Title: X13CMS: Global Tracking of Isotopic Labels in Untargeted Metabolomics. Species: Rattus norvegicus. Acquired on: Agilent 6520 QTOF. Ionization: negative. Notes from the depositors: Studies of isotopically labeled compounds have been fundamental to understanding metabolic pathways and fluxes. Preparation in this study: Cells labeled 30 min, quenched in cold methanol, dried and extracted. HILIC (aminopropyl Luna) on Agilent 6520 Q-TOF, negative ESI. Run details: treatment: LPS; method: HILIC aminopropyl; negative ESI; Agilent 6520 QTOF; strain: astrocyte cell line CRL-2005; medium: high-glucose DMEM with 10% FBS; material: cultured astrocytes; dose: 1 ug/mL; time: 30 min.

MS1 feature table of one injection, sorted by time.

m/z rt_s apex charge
305.244 304 3.6e3 -
481.299 304 2.2e3 -
328.228 305 3.4e3 -
980.007 306 2.3e3 -
480.301 307 2.5e3 -
303.229 309 6.5e3 -
173.037 310 7.6e3 -
99.006 310 6.2e3 -
435.322 311 4.1e3 -
377.235 312 4.4e3 -
418.320 316 2.3e3 -
174.985 317 2.7e3 -
377.240 320 3.5e3 -
171.100 321 3.1e3 -
225.073 323 3.8e3 -
177.037 323 2.9e3 -
194.052 323 2.5e3 -
111.010 324 2.9e3 -
142.042 324 2.2e3 -
883.523 325 6.8e3 -
152.063 325 5.7e3 -
271.232 325 2.5e3 -
461.306 325 8.6e3 -
377.084 325 2.8e3 -
377.250 326 2.9e3 -
247.029 327 2.9e3 -
351.125 327 2.5e3 -
144.101 328 2.4e3 -
887.551 329 3.1e3 -
263.088 329 2.8e3 -
449.301 329 2.7e3 -
862.542 329 2.3e3 -
361.124 330 2.8e3 -
144.990 331 6.5e3 -
253.084 331 3.3e3 -
257.060 332 4.1e3 -
87.041 332 3.5e3 -
459.288 336 6.2e3 -
257.058 336 5.4e3 -
216.034 338 1.0e4 -
